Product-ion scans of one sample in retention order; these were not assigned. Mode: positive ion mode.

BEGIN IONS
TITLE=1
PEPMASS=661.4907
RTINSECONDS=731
179.069 16
207.066 22
225.075 61
226.954 21
294.937 15
362.924 12
377.193 11
430.915 13
439.200 11
489.322 28
490.315 14
495.276 12
546.376 15
549.342 24
601.452 29
658.499 100
659.372 21
659.505 57
END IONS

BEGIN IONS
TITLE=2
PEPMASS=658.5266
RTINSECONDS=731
129.986 21
207.069 48
225.077 100
226.079 37
226.951 23
237.136 24
353.065 21
377.195 40
416.238 34
434.250 57
489.315 28
545.385 27
546.373 61
547.375 44
601.435 32
615.333 22
655.528 35
656.473 25
END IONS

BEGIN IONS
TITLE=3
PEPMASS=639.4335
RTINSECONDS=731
99.048 45
122.097 34
158.966 39
226.952 42
296.892 36
310.319 66
324.840 37
362.925 37
401.935 42
419.217 35
430.915 40
442.284 39
569.315 100
570.311 45
636.450 35
637.350 80
637.396 86
637.854 65
END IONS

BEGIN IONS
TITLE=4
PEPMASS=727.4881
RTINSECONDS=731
158.963 8
175.160 5
186.024 5
226.951 10
588.493 6
628.529 7
657.357 7
658.507 8
661.458 11
662.475 7
684.467 5
685.435 100
686.438 57
686.504 5
687.445 22
704.475 5
724.487 6
725.561 6
END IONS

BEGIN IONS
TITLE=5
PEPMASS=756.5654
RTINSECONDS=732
216.924 37
226.953 65
232.189 31
246.147 28
265.963 56
274.145 33
284.123 35
293.163 31
302.140 41
317.171 40
320.152 100
321.149 39
489.366 28
584.393 76
644.409 36
686.417 37
696.513 47
753.480 33
END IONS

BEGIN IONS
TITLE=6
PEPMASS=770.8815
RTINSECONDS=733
146.891 16
158.963 22
226.952 100
242.936 26
297.997 16
347.283 16
362.929 44
364.923 19
430.913 60
498.902 49
499.902 23
500.912 28
533.434 15
566.889 21
567.896 21
634.878 58
636.938 15
702.872 20
END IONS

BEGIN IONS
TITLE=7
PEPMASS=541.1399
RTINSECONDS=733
132.988 65
135.006 57
169.098 62
228.962 67
242.263 58
252.054 62
254.292 79
265.962 87
268.960 93
268.995 57
282.318 95
427.722 63
441.260 58
505.108 66
530.818 63
538.600 67
539.312 100
539.602 84
END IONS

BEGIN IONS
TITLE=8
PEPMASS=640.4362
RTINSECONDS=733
129.983 61
162.057 44
175.956 67
191.029 43
207.065 43
226.954 64
265.960 69
283.259 60
467.337 44
495.270 61
555.202 57
569.327 53
570.322 57
622.170 49
637.395 66
637.717 44
637.846 66
638.348 100
END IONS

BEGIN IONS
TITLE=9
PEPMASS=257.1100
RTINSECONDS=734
189.090 73
211.122 75
213.090 78
238.143 100
255.125 94
END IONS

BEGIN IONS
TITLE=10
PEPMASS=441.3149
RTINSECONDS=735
75.030 43
144.080 42
158.961 38
171.013 46
177.114 49
235.066 63
275.106 42
286.358 42
287.193 45
315.066 42
315.163 58
336.254 38
341.201 40
347.141 37
378.352 39
438.229 100
439.244 62
439.790 49
END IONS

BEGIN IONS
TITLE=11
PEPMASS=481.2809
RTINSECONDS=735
129.987 22
141.091 34
149.106 21
161.058 31
174.941 22
256.262 22
280.975 22
309.129 26
371.183 26
441.155 29
441.296 100
442.330 31
446.282 28
478.247 30
478.536 20
479.242 30
479.357 22
479.547 25
END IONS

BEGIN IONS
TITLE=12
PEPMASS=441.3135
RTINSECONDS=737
150.980 41
175.136 39
175.961 35
217.105 36
231.077 42
264.898 35
273.066 45
289.183 35
371.160 56
373.225 38
390.178 39
401.278 37
422.437 41
438.238 100
438.276 60
439.237 50
439.267 36
439.332 62
END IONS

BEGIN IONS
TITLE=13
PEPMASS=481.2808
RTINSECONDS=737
195.174 32
200.112 60
232.134 54
256.321 35
276.156 35
411.099 36
413.265 38
414.970 33
435.215 34
435.352 37
440.127 36
441.296 100
451.222 42
474.310 40
478.492 35
478.784 45
479.202 39
479.326 41
END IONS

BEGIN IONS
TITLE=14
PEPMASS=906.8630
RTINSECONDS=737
131.012 12
158.963 27
226.952 100
362.925 93
401.936 19
430.916 53
520.258 22
566.887 13
634.891 17
661.312 12
701.913 11
702.865 13
770.847 30
840.481 11
872.846 15
903.563 19
904.570 27
904.759 13
END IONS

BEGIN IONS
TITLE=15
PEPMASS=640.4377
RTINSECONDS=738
77.926 44
107.083 45
126.069 41
150.140 46
226.953 63
276.136 43
283.265 100
284.265 48
571.826 42
572.342 42
575.288 48
606.391 41
636.881 49
637.354 98
637.500 41
637.571 42
637.849 74
638.350 47
END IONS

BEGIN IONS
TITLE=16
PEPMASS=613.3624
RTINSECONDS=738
134.997 71
202.993 67
217.099 74
226.956 70
243.941 67
255.233 67
265.961 73
269.987 68
282.281 70
304.160 83
343.126 70
388.879 100
417.125 80
477.166 74
481.256 67
576.969 68
579.869 76
611.338 86
END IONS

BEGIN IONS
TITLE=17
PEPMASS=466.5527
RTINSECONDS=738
177.106 24
181.114 22
188.991 28
200.111 23
226.951 35
242.288 38
243.295 25
243.943 38
265.964 67
266.965 24
353.805 26
419.159 27
463.293 100
463.413 24
463.777 52
464.272 45
464.302 65
464.778 45
END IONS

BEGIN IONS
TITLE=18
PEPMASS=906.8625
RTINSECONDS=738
226.953 100
294.933 18
362.927 28
430.917 13
494.558 28
495.269 13
498.893 15
566.884 16
566.893 33
634.867 44
702.863 25
770.843 38
838.838 12
840.497 13
903.557 28
903.664 19
904.562 33
904.618 13
END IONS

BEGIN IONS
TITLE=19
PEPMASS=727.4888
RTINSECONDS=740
134.999 13
158.966 36
177.106 13
216.925 26
226.956 31
265.148 12
280.199 16
362.922 24
385.152 14
430.907 13
511.719 13
660.465 20
662.462 14
671.628 13
685.436 100
686.439 51
725.431 18
725.679 19
END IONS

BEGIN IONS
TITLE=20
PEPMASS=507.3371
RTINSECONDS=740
226.955 27
254.286 21
368.973 25
371.153 21
382.194 19
411.233 23
430.919 23
437.233 56
438.243 25
441.301 100
470.278 22
504.314 21
504.515 55
504.569 19
504.832 19
505.335 37
505.454 26
505.541 19
END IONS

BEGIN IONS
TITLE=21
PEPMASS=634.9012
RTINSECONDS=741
90.975 8
147.074 8
158.964 24
160.972 8
211.258 11
226.952 100
265.970 9
321.874 8
362.930 63
430.913 44
431.918 14
498.901 18
499.962 8
569.312 21
570.319 10
598.909 10
632.577 9
633.332 9
END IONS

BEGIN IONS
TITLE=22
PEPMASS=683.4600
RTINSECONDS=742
132.981 28
158.963 43
226.950 100
242.923 28
243.944 43
330.141 31
355.061 27
481.012 26
481.252 34
546.133 26
597.330 43
613.339 37
614.344 46
650.868 26
651.442 36
681.329 33
681.404 27
681.457 30
END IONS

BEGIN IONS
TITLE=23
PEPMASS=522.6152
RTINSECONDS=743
138.972 48
184.894 53
226.952 64
255.284 53
262.881 51
281.149 49
298.344 58
312.894 56
315.034 71
317.910 61
320.754 59
363.806 49
386.864 54
390.234 56
430.455 47
455.313 100
519.327 48
520.575 69
END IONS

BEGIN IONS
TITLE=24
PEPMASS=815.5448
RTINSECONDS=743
135.000 23
151.138 45
158.964 42
202.999 24
226.951 100
228.171 23
270.973 33
292.965 31
316.127 24
320.862 24
352.146 26
362.920 26
379.912 22
441.311 24
531.459 25
615.886 28
771.625 24
799.690 23
END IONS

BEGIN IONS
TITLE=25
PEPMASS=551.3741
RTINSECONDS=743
150.130 39
153.058 43
155.066 38
155.121 41
181.054 63
199.062 38
240.269 52
311.182 44
405.996 44
418.940 49
464.318 46
481.263 96
482.267 99
492.545 100
548.575 51
549.216 41
549.293 44
549.800 80
END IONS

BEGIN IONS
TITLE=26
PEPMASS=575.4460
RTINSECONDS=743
195.116 64
209.117 79
221.117 66
243.945 66
300.896 85
310.323 72
349.187 70
357.141 76
369.900 100
370.949 78
371.159 78
419.164 81
441.958 70
451.231 75
463.296 82
507.294 66
531.427 75
573.328 85
END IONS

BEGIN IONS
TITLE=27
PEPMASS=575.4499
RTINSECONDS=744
176.072 20
226.955 20
239.050 21
261.994 19
282.331 19
300.961 19
351.180 19
369.884 20
373.252 21
437.179 21
441.302 28
451.949 23
463.303 100
464.304 52
492.555 22
524.039 21
550.830 22
565.890 22
END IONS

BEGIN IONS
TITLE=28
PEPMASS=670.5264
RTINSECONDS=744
90.975 21
123.100 21
226.951 100
252.142 22
283.260 25
311.286 22
334.124 26
362.926 42
401.943 43
446.251 37
447.266 28
469.921 28
558.377 63
558.436 27
559.384 26
667.401 36
668.403 35
668.621 41
END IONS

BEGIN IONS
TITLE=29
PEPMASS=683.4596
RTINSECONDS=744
130.161 100
150.133 98
158.961 78
226.952 92
270.975 85
318.164 80
343.975 88
362.924 80
375.215 83
379.917 82
417.283 75
446.344 78
451.213 75
469.934 73
575.421 90
594.445 83
614.338 95
680.466 73
END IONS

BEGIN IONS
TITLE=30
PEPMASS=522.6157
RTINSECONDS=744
173.083 47
184.893 58
185.891 60
209.039 47
216.923 52
218.921 83
226.949 77
252.877 73
270.321 85
290.195 59
424.136 62
451.236 48
452.241 59
455.267 48
455.309 100
480.505 52
507.405 53
520.583 89
END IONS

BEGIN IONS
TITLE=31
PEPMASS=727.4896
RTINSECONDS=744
150.128 15
158.965 29
159.121 15
173.080 51
175.089 21
189.141 24
216.921 15
226.951 28
227.958 18
317.933 16
320.867 15
329.075 15
576.410 16
660.477 18
685.435 100
686.436 48
697.922 15
723.494 21
END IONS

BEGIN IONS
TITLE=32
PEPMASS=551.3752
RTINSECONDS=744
130.164 55
199.057 97
297.316 62
298.346 54
308.191 61
308.335 48
309.167 60
327.139 54
414.937 53
425.223 64
481.262 100
483.257 72
508.548 51
548.499 57
549.306 78
549.480 75
549.590 69
549.803 49
END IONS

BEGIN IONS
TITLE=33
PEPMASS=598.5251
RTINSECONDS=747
158.963 14
181.052 16
199.061 23
216.916 9
226.952 26
256.963 13
296.947 10
311.188 9
362.921 36
430.912 21
492.539 9
530.282 11
558.557 9
563.344 10
566.930 10
595.382 100
596.384 44
596.634 29
END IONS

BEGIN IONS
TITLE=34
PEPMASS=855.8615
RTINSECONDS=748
158.965 23
226.952 100
244.919 12
265.963 11
270.980 11
309.998 12
311.930 14
362.927 11
430.916 21
441.303 11
442.297 11
515.770 11
583.870 15
652.866 15
719.853 12
746.909 11
853.120 11
853.783 11
END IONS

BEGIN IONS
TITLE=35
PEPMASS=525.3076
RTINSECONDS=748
108.082 12
184.896 10
226.946 11
282.328 10
306.950 11
320.872 14
345.091 11
392.368 12
393.212 14
439.169 11
477.967 11
505.253 13
522.293 12
522.595 100
522.812 10
523.264 10
523.306 10
523.600 52
END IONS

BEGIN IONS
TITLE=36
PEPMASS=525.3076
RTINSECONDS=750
108.084 10
133.084 9
226.961 9
252.882 9
298.357 10
311.720 12
335.269 12
362.929 9
376.798 11
430.925 10
441.172 11
455.304 12
482.471 10
486.988 9
492.554 9
518.316 9
522.598 100
523.599 65
END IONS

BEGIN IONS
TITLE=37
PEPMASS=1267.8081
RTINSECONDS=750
226.948 6
407.167 5
447.906 5
522.187 8
644.922 6
676.872 5
991.798 8
1120.506 6
1166.734 6
1177.869 5
1199.287 5
1199.767 100
1199.988 5
1200.773 50
1200.912 6
1201.781 24
1202.784 16
1263.756 7
END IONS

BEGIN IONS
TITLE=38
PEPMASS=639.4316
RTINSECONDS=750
155.069 39
160.974 37
226.958 32
260.113 30
275.238 31
283.263 61
287.139 30
311.290 100
369.097 42
371.172 33
439.147 38
551.826 34
553.295 31
559.429 39
569.313 54
570.317 45
571.828 34
637.336 55
END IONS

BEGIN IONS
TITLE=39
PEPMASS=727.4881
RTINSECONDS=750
163.114 35
184.891 41
226.955 34
252.886 34
271.159 39
284.911 43
305.167 38
336.936 35
420.876 49
432.091 34
534.261 34
573.524 40
627.316 34
657.371 42
685.434 98
686.432 100
724.674 49
725.682 35
END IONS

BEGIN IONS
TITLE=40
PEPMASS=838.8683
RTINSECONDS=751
177.116 7
225.031 8
226.960 100
227.963 11
265.975 13
266.972 7
294.952 8
320.869 7
363.087 7
385.155 7
430.927 13
498.938 7
499.929 7
566.909 13
634.891 18
702.887 21
703.866 8
836.596 8
END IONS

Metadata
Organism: Cyanobacteria
Mass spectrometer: maXis
Preparation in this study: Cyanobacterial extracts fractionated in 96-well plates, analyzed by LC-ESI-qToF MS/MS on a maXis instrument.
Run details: method: LC-ESI-qToF MS/MS, maXis
Study: Cyanobacteria
MassIVE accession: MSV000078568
